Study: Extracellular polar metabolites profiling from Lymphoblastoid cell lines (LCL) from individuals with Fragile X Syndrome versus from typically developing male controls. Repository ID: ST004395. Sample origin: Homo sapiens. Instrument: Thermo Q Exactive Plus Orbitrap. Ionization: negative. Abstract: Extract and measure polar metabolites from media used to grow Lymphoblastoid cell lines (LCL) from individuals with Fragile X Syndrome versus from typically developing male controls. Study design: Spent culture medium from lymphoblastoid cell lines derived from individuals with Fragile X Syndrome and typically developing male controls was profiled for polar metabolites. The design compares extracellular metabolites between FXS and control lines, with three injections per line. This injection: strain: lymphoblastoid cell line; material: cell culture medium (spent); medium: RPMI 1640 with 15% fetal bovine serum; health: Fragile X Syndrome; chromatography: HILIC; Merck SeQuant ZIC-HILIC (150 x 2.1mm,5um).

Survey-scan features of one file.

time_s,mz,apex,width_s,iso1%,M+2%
656,216.981,1.0e6,20,-,-
656,93.033,6.4e5,262,-,-
656,111.007,5.2e5,7,-,-
656,118.941,4.4e5,17,-,-
658,130.086,1.1e6,207,-,-
658,134.893,9.8e5,15,-,-
660,173.008,2.2e6,13,6,-
662,129.018,1.4e6,13,6,-
662,85.028,6.5e5,10,-,-
663,89.023,4.4e6,9,-,-
663,111.007,1.3e6,13,6,-
665,191.019,8.8e6,15,7,1
665,106.040,5.3e6,28,-,-
665,109.039,1.5e6,7,6,-
665,145.051,1.3e6,18,8,-
665,83.024,1.1e6,13,-,-
665,134.035,6.1e5,39,5,-
665,92.024,5.5e5,39,-,-
666,78.958,7.4e5,7,-,-
669,89.023,3.6e6,6,-,-
671,78.958,8.0e5,16,-,-
680,89.023,3.6e6,10,-,-
680,109.039,1.4e6,36,-,-
680,91.029,6.7e5,10,-,-
680,136.050,5.8e5,45,-,-
680,121.051,5.3e5,63,-,-
680,82.028,4.9e5,34,-,-
681,80.964,4.2e5,6,-,-
682,94.979,2.9e6,38,-,-
685,96.968,1.0e6,7,-,-
687,107.035,2.6e6,45,-,-
687,131.035,7.7e5,16,-,-
687,157.051,4.9e5,22,10,-
687,118.040,4.9e5,20,-,-
687,133.051,4.7e5,45,-,-
690,80.964,4.6e5,9,-,-
691,78.958,6.0e5,13,-,-
694,131.081,1.4e7,17,6,1
694,94.979,3.3e6,12,-,-
701,131.035,7.6e5,28,-,-
701,91.029,4.9e5,13,-,-
707,134.893,1.4e6,6,-,-
707,136.890,4.7e5,6,-,-
709,80.964,4.5e5,26,-,-
712,83.024,6.6e5,48,-,-
712,91.029,4.6e5,4,-,-
716,78.958,5.2e5,12,-,-
719,94.979,3.4e6,9,-,-
728,109.039,1.0e6,41,-,-
728,91.029,4.9e5,9,-,-
728,90.008,4.1e5,20,-,-
731,96.968,8.2e5,7,-,-
732,94.979,3.5e6,12,-,-
732,134.893,3.0e6,4,-,-
732,76.969,9.0e5,85,-,-
732,80.964,4.3e5,7,-,-
744,89.023,2.9e6,18,-,-
745,94.979,3.3e6,12,-,-
745,78.958,4.3e5,12,-,-
748,109.039,9.8e5,9,-,-
751,94.979,3.8e6,12,-,-
754,76.969,9.1e5,18,-,-
757,145.097,3.8e6,22,-,-
758,109.039,1.1e6,7,-,-
769,94.979,3.7e6,7,-,-
769,91.029,4.7e5,12,7,-
769,80.964,4.5e5,34,-,-
770,96.968,5.6e5,71,-,-
771,106.040,4.0e6,19,-,-
771,109.039,1.3e6,19,-,-
771,83.024,8.8e5,13,3,-
771,131.035,7.6e5,17,-,-
771,148.050,6.2e5,17,9,-
771,122.035,6.0e5,17,6,-
771,157.051,5.3e5,17,-,-
771,136.050,4.5e5,17,7,-
771,90.008,4.2e5,15,-,-
776,94.979,3.8e6,6,-,-
776,76.969,9.4e5,26,-,-
777,91.029,4.6e5,7,-,-
785,258.082,4.5e5,29,9,-
786,131.081,5.1e6,20,-,-
786,369.198,1.2e6,22,-,-
786,109.039,8.8e5,7,-,-
786,83.024,6.3e5,10,-,-
786,156.077,5.0e5,22,-,-
786,91.029,4.5e5,7,-,-
786,521.328,5.1e5,15,24,4
787,173.103,1.9e7,20,7,-
789,76.969,9.3e5,14,-,-
793,195.086,5.3e5,35,-,-
795,109.039,8.7e5,4,-,-
796,94.979,3.8e6,6,-,-
796,91.029,4.7e5,4,-,-
800,109.039,1.0e6,12,-,-
800,83.024,6.7e5,19,-,-
800,80.964,4.8e5,25,-,-
803,76.969,8.6e5,13,-,-
808,94.979,3.8e6,9,-,-
809,89.023,2.7e6,9,-,-
811,91.029,4.6e5,4,-,-
812,109.039,8.6e5,12,-,-
812,146.965,4.3e5,49,-,-
821,94.979,3.7e6,7,-,-
828,80.964,4.6e5,23,-,-
831,76.969,8.4e5,15,-,-
833,94.979,3.8e6,9,-,-
833,116.927,3.7e6,259,-,-
833,109.039,1.0e6,7,-,-
833,83.024,7.1e5,37,-,-
838,94.979,3.8e6,7,-,-
838,89.023,2.7e6,22,-,-
838,109.039,1.1e6,10,-,-
838,91.029,5.5e5,6,-,-
838,134.035,4.4e5,37,-,-
841,146.965,5.7e5,37,-,-
844,94.979,3.7e6,6,-,-
846,76.969,8.6e5,12,-,-
849,109.039,1.0e6,15,-,-
850,91.029,4.4e5,10,-,-
852,80.964,4.4e5,15,-,-
854,89.023,2.1e6,6,-,-
859,106.040,3.0e6,7,-,-
859,89.023,2.1e6,12,-,-
860,94.979,3.7e6,15,-,-
862,109.039,1.3e6,15,-,-
862,131.035,1.1e6,13,7,20
862,83.024,8.3e5,29,-,-
862,122.035,7.6e5,23,-,-
862,148.050,6.8e5,28,8,4
862,118.040,6.3e5,18,9,-
862,121.051,5.6e5,28,-,-
862,120.055,5.6e5,19,-,-
862,136.050,5.6e5,26,-,-
862,130.040,5.5e5,18,-,-
862,90.008,5.5e5,23,-,-
863,80.964,4.5e5,19,-,-
872,94.979,3.7e6,9,-,-
873,89.023,2.1e6,7,-,-
876,76.969,8.6e5,61,-,-
879,130.086,7.7e5,70,-,-
879,114.055,4.9e5,23,-,-
884,83.024,7.2e5,20,-,-
885,94.979,3.6e6,9,-,-
885,80.964,4.3e5,13,-,-
891,94.979,3.6e6,10,-,-
895,146.965,5.9e5,45,-,-
897,80.964,4.6e5,10,-,-
903,109.039,1.1e6,37,-,-
903,91.029,5.9e5,15,-,-
906,80.964,4.6e5,26,-,-
910,146.965,6.8e5,18,-,-
925,146.965,6.9e5,12,-,-
928,91.029,4.8e5,12,-,-
941,91.029,4.6e5,23,-,-
942,80.964,4.4e5,13,-,-
955,130.086,5.8e5,23,-,-
960,94.979,3.6e6,23,-,-
960,80.964,4.8e5,7,-,-
964,94.979,3.4e6,9,-,-
966,146.965,8.0e5,38,-,-
967,91.029,5.1e5,7,-,-
972,80.964,4.8e5,13,-,-
980,109.039,1.1e6,29,-,-
980,91.029,5.6e5,7,6,-
